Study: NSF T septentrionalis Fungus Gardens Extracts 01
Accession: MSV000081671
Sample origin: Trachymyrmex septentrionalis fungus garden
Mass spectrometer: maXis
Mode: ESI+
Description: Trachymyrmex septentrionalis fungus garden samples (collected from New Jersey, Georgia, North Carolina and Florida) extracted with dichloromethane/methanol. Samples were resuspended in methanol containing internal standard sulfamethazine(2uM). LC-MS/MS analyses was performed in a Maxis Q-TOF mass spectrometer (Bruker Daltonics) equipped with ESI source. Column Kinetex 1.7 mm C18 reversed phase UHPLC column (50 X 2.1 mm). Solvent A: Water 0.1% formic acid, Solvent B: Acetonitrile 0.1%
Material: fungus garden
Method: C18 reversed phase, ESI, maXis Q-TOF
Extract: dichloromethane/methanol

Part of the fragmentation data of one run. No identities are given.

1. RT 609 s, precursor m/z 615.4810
Ion m/z|abundance
177.0889|1000
178.0911|122
193.1193|908
194.1202|47
195.0635|61
197.0784|68
237.1474|56
241.0691|107
249.1877|45
254.2166|50
265.1815|62
274.1244|43
309.2026|388
310.2048|90
313.2733|51
314.2752|69
325.2340|78
337.2339|797
338.2399|79
339.2884|186
355.2369|86
469.3469|414
470.3526|229
471.3512|43
497.3780|167
505.3841|45
577.5170|46
578.5461|44

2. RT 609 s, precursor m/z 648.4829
Ion m/z|abundance
177.0888|375
190.1217|165
193.1200|433
240.1346|144
242.1111|125
265.1777|179
276.1596|141
286.1430|1000
287.1505|167
304.1534|373
309.2017|221
322.1644|173
325.2332|116
332.2311|147
337.2350|407
350.1683|121
360.2120|160
378.2278|793
379.2268|208
397.3023|121
406.2238|158
407.2754|189
424.2478|97
434.2801|106
490.3546|238
559.3901|186
645.5124|148
648.4850|134

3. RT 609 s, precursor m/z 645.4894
Ion m/z|abundance
177.0900|1000
190.1204|120
193.1168|220
195.1354|156
245.1175|236
261.2284|222
265.1757|271
276.1557|115
286.1410|582
304.1539|456
309.2042|605
313.2723|639
314.2775|140
322.1587|141
332.1505|254
332.2217|125
335.2589|252
337.2343|255
338.2421|118
350.1638|158
360.2141|205
378.2286|704
406.2212|229
407.2690|148
434.2912|151
536.3557|153
559.3945|150
643.5360|136

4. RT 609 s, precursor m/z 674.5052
Ion m/z|abundance
243.2080|124
244.1705|87
247.1318|130
253.1071|73
261.2281|74
265.1771|104
267.1176|107
277.2721|74
278.2567|83
335.1825|75
335.2242|81
337.2359|85
337.2720|98
339.2878|133
364.2131|100
433.2914|208
504.4239|76
505.3925|106
543.3604|1000
544.3705|308
561.3907|98
585.4171|711
586.4149|430
615.4966|86
632.5218|75
655.4880|158
672.4843|74
672.5492|111

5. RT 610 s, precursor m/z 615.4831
Ion m/z|abundance
177.0886|1000
178.0923|344
193.1201|731
194.1236|228
195.0646|384
197.0823|79
209.0827|86
221.1862|75
223.0569|525
224.0500|84
241.0716|161
248.2524|83
266.2500|81
309.2025|368
313.2744|267
315.2777|83
337.2340|720
338.2355|246
339.2913|245
345.2206|105
353.2684|115
355.2298|83
361.2280|85
469.3487|510
470.3500|187
497.3833|196
498.3826|86
598.0101|104

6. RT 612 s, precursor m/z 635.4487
Ion m/z|abundance
195.0654|40
196.9881|51
200.1537|45
235.2366|40
251.2386|42
277.2174|73
339.2890|253
349.2297|87
409.1842|85
410.1821|48
465.2371|68
521.3075|366
522.3110|101
523.3145|73
603.5267|44
633.4306|1000
635.4448|830

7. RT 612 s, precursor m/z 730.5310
Ion m/z|abundance
178.9935|49
210.0795|66
219.0615|67
221.0806|113
228.0888|76
237.0790|201
239.0925|439
244.1327|66
255.0848|142
257.1006|273
261.0852|48
279.0865|66
281.1018|107
340.2072|79
341.2144|62
369.2280|113
424.2741|69
443.2838|83
453.3484|60
472.3597|57
484.3770|49
512.3630|72
544.3332|51
555.4014|50
618.4014|159
619.4011|82
728.5040|338
730.5225|1000

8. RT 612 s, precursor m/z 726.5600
Ion m/z|abundance
193.0894|198
211.0603|195
228.0856|549
237.0766|241
239.0950|317
244.1327|646
246.0915|264
246.1512|642
255.0862|202
262.1436|290
290.1400|731
291.1471|280
292.1498|196
294.2139|287
308.1523|199
312.2172|333
316.1160|204
318.1348|406
336.1421|1000
337.1497|406
340.2087|353
358.2215|258
442.2784|254
452.3329|323
453.3357|259
470.3511|319
554.4036|386
666.5291|441

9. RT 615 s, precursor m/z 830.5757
Ion m/z|abundance
174.0569|24
178.1291|24
205.1680|23
233.0812|25
260.1669|41
279.1237|23
280.1329|36
288.1629|37
297.1341|60
334.1632|69
335.1693|101
350.1697|23
352.1787|43
373.1992|27
391.2434|25
394.2152|23
546.2949|25
550.4162|23
658.4228|25
705.5045|31
752.5685|29
769.5465|36
770.5496|132
771.5486|39
826.5990|27
827.5864|27
828.5645|85
830.5785|1000

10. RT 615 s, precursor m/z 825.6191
Ion m/z|abundance
260.1613|78
283.1143|49
288.1612|44
306.1679|141
316.1602|55
332.1496|110
334.1649|1000
335.1667|194
352.1745|175
464.3103|71
470.3451|41
480.3234|53
822.5435|50

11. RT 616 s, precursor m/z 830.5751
Ion m/z|abundance
217.1125|14
275.1996|15
277.2184|19
288.1580|19
297.1313|33
306.1736|29
315.1433|16
318.1650|14
327.1254|16
332.1527|29
334.1721|47
335.1722|40
350.1638|16
352.1746|23
353.1833|17
459.4431|14
481.3419|17
658.4205|26
659.4302|14
699.4745|19
718.4614|18
768.5355|14
770.5490|82
771.5496|42
773.5482|14
827.6088|17
828.5577|184
830.5757|1000

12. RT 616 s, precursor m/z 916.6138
Ion m/z|abundance
337.1326|39
378.1929|44
380.1957|67
389.1497|33
396.2048|59
397.2038|37
459.2177|34
551.2711|119
552.2657|102
553.2559|29
575.5018|32
580.4219|29
601.5016|28
606.2441|31
607.4874|28
621.2700|50
639.2719|118
640.2749|56
788.5559|29
796.5563|29
812.5653|32
856.5952|123
857.5867|35
857.6475|39
897.7525|32
913.6160|42
914.5881|54
916.6124|1000

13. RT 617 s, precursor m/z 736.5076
Ion m/z|abundance
177.1011|71
193.0872|326
194.0863|63
221.0810|220
229.0772|85
239.0911|1000
240.0964|84
255.1915|59
257.1024|416
258.1020|179
259.2440|62
287.1418|70
308.1473|159
319.0833|77
395.3661|58
408.2215|69
437.3801|60
451.2297|102
533.4392|59
561.3082|70
563.3572|86
587.4914|61
624.3720|108
675.4713|132
676.4996|191
733.4867|256
734.4871|329
736.5070|723

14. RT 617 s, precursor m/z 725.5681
Ion m/z|abundance
193.0831|95
194.1344|76
204.1423|102
222.1501|94
237.0764|71
238.0801|72
239.0951|139
248.1296|211
250.1447|92
266.1415|103
272.1374|75
276.1206|273
290.1418|184
291.1479|90
294.1339|1000
294.2100|118
295.1384|285
308.1451|79
312.1422|256
316.1147|104
318.1506|82
322.2099|106
336.1477|169
337.1428|83
340.2128|98
391.2857|78
452.3381|70
508.4031|97

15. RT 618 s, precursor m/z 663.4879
Ion m/z|abundance
201.0387|123
211.2022|129
217.2155|170
229.1952|123
245.1928|137
255.2296|127
263.2083|185
277.1514|120
289.2513|132
297.1679|126
334.2365|130
338.1763|142
383.2415|418
393.2584|165
420.3022|176
436.3550|147
448.2953|217
473.3727|192
491.3800|316
495.2725|124
545.4064|134
550.3824|243
551.3719|240
647.4930|142
661.4858|176
661.5347|147
661.6547|127
663.4939|1000

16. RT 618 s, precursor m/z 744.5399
Ion m/z|abundance
208.1521|29
213.0819|36
251.0907|44
269.1009|56
288.1208|31
308.1471|71
309.1567|57
311.1128|27
318.2160|31
332.1623|32
333.1434|27
383.2466|29
388.2892|26
415.0312|30
417.3298|34
460.2780|34
471.3418|38
552.2951|34
575.5058|69
601.4925|26
615.4000|26
632.4352|52
634.4350|38
664.5979|26
684.5125|26
729.4837|28
742.5298|66
744.5368|1000

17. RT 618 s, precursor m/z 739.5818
Ion m/z|abundance
169.0978|45
173.0797|47
193.0874|54
203.0853|46
233.1659|53
234.1491|189
239.1004|93
240.0897|52
248.2444|45
257.1017|47
258.1039|66
260.1242|53
262.1461|131
279.1433|46
280.1554|98
281.1631|49
290.1415|147
299.0575|55
306.1364|96
308.1503|1000
309.1521|67
309.2536|49
474.4116|43
523.4710|49
599.5072|64
735.5099|53
736.5184|144
737.5167|79

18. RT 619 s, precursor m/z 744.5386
Ion m/z|abundance
184.1784|28
223.0981|31
234.1479|44
253.1064|56
259.1405|28
269.1076|29
287.1957|34
308.1503|30
309.1542|107
323.2225|36
341.2308|29
351.7420|28
383.2377|29
415.3165|64
481.3238|33
501.3993|28
519.4393|40
520.2867|30
534.9783|32
603.4731|30
630.4141|38
631.3954|30
632.4106|105
634.4141|37
641.4941|28
651.5245|29
742.5281|165
744.5359|1000

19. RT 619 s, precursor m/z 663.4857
Ion m/z|abundance
177.0859|476
261.1507|218
295.1960|295
323.2577|297
332.2643|276
343.0080|239
369.3011|190
383.2452|392
384.2465|227
399.3244|265
407.2796|244
416.2758|265
417.3446|336
435.3552|283
440.2043|204
491.3709|1000
492.3765|267
493.4111|258
495.2596|234
549.3828|276
550.3862|631
552.3865|223
619.4260|193
643.5338|239
660.4630|251
661.4556|227
661.4993|211
661.6465|265

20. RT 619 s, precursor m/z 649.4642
Ion m/z|abundance
211.0604|34
213.0765|94
214.0832|31
229.0698|46
240.1418|20
258.1503|22
261.2234|24
304.1528|76
305.1678|35
311.3001|25
337.2664|42
350.1616|22
365.1900|52
425.2154|33
425.2392|25
477.3269|31
477.4081|24
494.3537|25
535.3246|62
536.3259|64
537.3404|197
538.3351|23
547.3902|36
587.4310|22
589.4384|47
590.4838|21
647.4501|388
649.4628|1000

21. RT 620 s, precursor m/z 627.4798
Ion m/z|abundance
177.0865|163
185.0916|107
193.0471|392
193.1200|130
195.0633|427
209.1274|103
211.0603|208
213.0773|1000
214.0737|148
235.0557|126
236.0596|96
265.1851|129
277.2157|128
299.0582|86
314.2732|84
323.2187|150
353.2679|102
355.0645|182
355.2513|89
357.0600|105
377.3195|88
406.3094|104
483.3656|108
533.2615|115
571.5526|97
572.2531|104
625.4788|102
625.6589|86

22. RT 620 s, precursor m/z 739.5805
Ion m/z|abundance
216.1413|59
223.1017|82
233.0810|45
234.1476|161
235.1495|73
236.1594|45
241.0732|48
251.0884|76
260.1260|106
262.1437|156
263.1446|45
264.1142|53
264.1469|80
278.1293|58
280.1499|57
288.1207|130
289.1238|82
290.1436|150
294.2030|46
306.1321|197
306.2763|53
308.1476|1000
309.1497|250
328.1605|46
381.2346|70
429.3719|58
543.3969|46
569.4103|47

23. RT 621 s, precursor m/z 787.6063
Ion m/z|abundance
233.2308|446
263.2393|188
275.2852|173
277.2156|458
279.2306|227
289.2137|175
337.2725|163
351.2573|181
363.2471|308
368.3361|187
373.3454|183
415.3214|167
455.3542|208
491.3751|1000
492.3830|225
507.3659|240
529.3857|442
530.3927|254
531.3917|187
575.5159|192
615.4901|310
616.5001|273
617.5140|187
653.4924|160
687.8196|156
769.5930|215
785.6359|261
787.6159|271

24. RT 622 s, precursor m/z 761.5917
Ion m/z|abundance
173.1326|162
189.1615|175
190.1224|205
213.0756|207
259.2059|192
261.2246|165
272.1601|199
276.2641|188
277.2254|167
313.2677|179
323.2913|299
329.1497|173
356.2502|201
369.2451|246
405.2620|169
451.3409|169
465.3568|171
467.3711|209
468.3737|335
502.3546|235
505.3487|1000
506.3474|205
507.3661|201
589.4706|194
589.5075|216
591.5005|383
686.4716|241
757.6033|212

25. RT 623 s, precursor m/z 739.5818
Ion m/z|abundance
234.1504|59
244.1338|76
245.1338|55
262.1422|78
280.1552|77
288.1245|65
290.1375|182
306.1314|103
308.1494|1000
309.1546|150

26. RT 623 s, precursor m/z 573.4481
Ion m/z|abundance
205.1360|96
207.1754|86
237.1374|120
249.1482|164
269.1682|136
272.1927|153
279.0799|119
295.1943|124
299.1981|187
306.2007|92
309.2131|107
315.8716|63
317.2101|1000
334.0174|136
336.2238|99
360.2531|145
364.2695|98
377.9297|52
398.3499|101
473.3672|126
540.5522|138
571.4138|86
571.4828|132
571.5969|54
573.4428|484

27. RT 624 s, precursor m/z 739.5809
Ion m/z|abundance
216.1341|54
234.1479|51
244.1315|58
262.1411|122
280.1548|93
288.1194|87
290.1387|221
306.1359|53
308.1488|1000
309.1524|207
326.1573|86

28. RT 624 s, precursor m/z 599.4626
Ion m/z|abundance
174.0715|116
181.1007|56
190.1736|69
225.0735|71
228.9978|48
235.2064|80
245.2366|62
249.2114|122
278.2309|95
279.2401|58
317.2065|917
318.2307|95
322.2401|92
423.2698|64
447.0035|82
465.1689|45
466.4030|46
472.4206|54
498.3845|93
499.3831|56
533.3795|54
543.4236|54
566.4163|60
569.3846|83
570.5055|73
582.5482|65
584.4919|72
599.4639|1000

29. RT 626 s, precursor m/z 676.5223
Ion m/z|abundance
211.0608|149
223.1275|285
230.0401|174
267.1212|371
295.1530|192
321.1684|384
322.1670|202
335.1809|558
349.1936|166
419.2677|146
420.2878|471
421.2832|185
433.2935|1000
434.2960|203
447.3145|196
475.3360|246
476.3492|149
505.4108|160
507.4151|221
522.3842|148
533.3794|324
545.3770|193
559.3995|304
617.5091|146
657.5003|548
658.5029|209
659.4990|223
676.5178|267

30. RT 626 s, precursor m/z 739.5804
Ion m/z|abundance
244.1326|119
251.0927|138
262.1425|182
272.1272|52
280.1584|96
288.1238|69
290.1371|216
306.1311|97
308.1487|1000
309.1514|231
326.1582|148
575.4265|68
737.4748|755
